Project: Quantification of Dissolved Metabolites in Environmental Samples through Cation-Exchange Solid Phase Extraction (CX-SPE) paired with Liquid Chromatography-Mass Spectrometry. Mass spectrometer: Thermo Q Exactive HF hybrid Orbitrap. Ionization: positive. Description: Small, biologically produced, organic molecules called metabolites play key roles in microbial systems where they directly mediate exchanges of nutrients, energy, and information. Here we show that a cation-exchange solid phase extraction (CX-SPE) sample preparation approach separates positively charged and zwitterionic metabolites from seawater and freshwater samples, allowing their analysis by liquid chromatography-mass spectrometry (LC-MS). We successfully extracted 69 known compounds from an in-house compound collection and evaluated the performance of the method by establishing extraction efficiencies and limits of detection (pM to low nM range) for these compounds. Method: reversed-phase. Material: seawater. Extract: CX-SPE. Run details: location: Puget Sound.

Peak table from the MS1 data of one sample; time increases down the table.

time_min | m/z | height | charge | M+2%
1.38 | 99.081 | 2.1e5 | - | -
1.38 | 97.040 | 1.8e5 | - | -
1.38 | 198.149 | 1.1e5 | - | -
1.38 | 228.142 | 9.3e4 | - | -
1.38 | 307.129 | 7.3e4 | - | -
1.39 | 184.170 | 2.5e5 | - | -
1.39 | 332.999 | 2.1e5 | - | -
1.39 | 394.989 | 1.2e5 | - | -
1.39 | 142.080 | 1.2e5 | - | -
1.39 | 135.081 | 8.6e4 | - | -
1.39 | 151.062 | 7.0e4 | - | -
1.39 | 237.124 | 1.4e5 | - | -
1.39 | 265.118 | 9.0e4 | - | -
1.40 | 143.070 | 1.6e5 | - | -
1.40 | 229.155 | 1.4e5 | - | -
1.40 | 137.060 | 1.2e5 | - | -
1.40 | 214.906 | 8.4e4 | - | -
1.40 | 134.036 | 8.3e4 | - | -
1.40 | 254.012 | 6.5e4 | - | -
1.41 | 112.076 | 1.6e5 | - | -
1.41 | 188.128 | 8.3e4 | - | -
1.41 | 226.039 | 8.3e4 | - | -
1.42 | 127.039 | 3.1e5 | - | -
1.42 | 216.096 | 3.0e5 | - | -
1.42 | 173.081 | 2.6e5 | - | -
1.42 | 153.066 | 1.4e5 | - | -
1.42 | 167.082 | 8.0e4 | - | -
1.42 | 295.129 | 7.8e4 | - | -
1.42 | 249.124 | 8.8e4 | - | -
1.42 | 174.055 | 7.5e4 | - | -
1.42 | 213.074 | 7.3e4 | - | -
1.42 | 165.102 | 7.0e4 | - | -
1.43 | 142.080 | 1.2e5 | - | -
1.43 | 391.039 | 3.2e5 | - | -
1.43 | 231.171 | 3.0e5 | - | -
1.43 | 155.045 | 1.5e5 | - | -
1.43 | 365.985 | 1.2e5 | - | -
1.44 | 350.012 | 4.3e5 | 1 | -
1.44 | 368.023 | 1.6e5 | - | -
1.44 | 183.102 | 1.3e5 | - | -
1.44 | 110.522 | 1.1e5 | - | -
1.44 | 160.133 | 1.1e5 | - | -
1.44 | 160.076 | 7.4e4 | - | -
1.44 | 361.989 | 6.7e4 | - | -
1.44 | 352.028 | 1.2e5 | - | -
1.44 | 393.054 | 7.6e4 | - | -
1.45 | 194.081 | 1.1e5 | - | -
1.45 | 136.051 | 7.5e4 | - | -
1.46 | 126.055 | 1.4e5 | - | -
1.46 | 180.066 | 1.1e5 | - | -
1.47 | 183.149 | 1.5e5 | - | -
1.47 | 162.055 | 1.5e5 | - | -
1.47 | 213.278 | 1.1e5 | - | -
1.47 | 214.905 | 1.0e5 | - | -
1.47 | 185.117 | 8.9e4 | - | -
1.47 | 165.969 | 7.9e4 | - | -
1.48 | 130.065 | 3.2e5 | 1 | -
1.48 | 208.133 | 1.7e5 | - | -
1.48 | 125.060 | 1.6e5 | - | -
1.48 | 155.118 | 4.0e5 | 1 | -
1.48 | 173.129 | 1.4e5 | - | -
1.49 | 127.076 | 3.0e5 | - | -
1.49 | 99.014 | 8.9e4 | - | -
1.49 | 146.060 | 3.9e5 | 1 | -
1.50 | 171.065 | 9.7e4 | - | -
1.51 | 128.107 | 2.2e5 | - | -
1.51 | 184.072 | 1.3e5 | - | -
1.51 | 253.118 | 9.6e4 | - | -
1.51 | 192.102 | 6.8e4 | - | -
1.52 | 183.113 | 8.7e4 | - | -
1.52 | 214.125 | 8.6e4 | - | -
1.52 | 169.086 | 7.8e4 | - | -
1.53 | 197.100 | 2.5e5 | - | -
1.53 | 224.186 | 1.3e5 | - | -
1.53 | 154.086 | 1.2e5 | - | -
1.53 | 201.110 | 1.1e5 | - | -
1.53 | 179.128 | 2.5e5 | - | -
1.53 | 196.155 | 9.2e4 | - | -
1.53 | 148.039 | 7.4e4 | - | -
1.53 | 166.080 | 6.9e4 | - | -
1.54 | 154.050 | 7.9e4 | - | -
1.55 | 110.522 | 1.2e5 | - | -
1.55 | 223.108 | 1.0e5 | - | -
1.55 | 141.066 | 6.8e4 | - | -
1.55 | 183.149 | 6.6e4 | - | -
1.56 | 111.969 | 1.8e5 | - | -
1.56 | 135.062 | 1.2e5 | - | -
1.56 | 147.102 | 9.8e4 | - | -
1.56 | 123.555 | 8.9e4 | - | -
1.57 | 131.107 | 3.4e5 | - | -
1.57 | 117.091 | 2.0e5 | - | -
1.57 | 166.144 | 1.8e5 | - | -
1.57 | 233.070 | 1.2e5 | - | -
1.57 | 99.014 | 8.3e4 | - | -
1.57 | 141.091 | 3.8e5 | 1 | -
1.58 | 113.097 | 3.2e5 | - | -
1.58 | 142.080 | 1.0e5 | - | -
1.58 | 114.085 | 6.6e4 | - | -
1.58 | 113.079 | 1.5e5 | - | -
1.58 | 173.129 | 9.1e4 | - | -
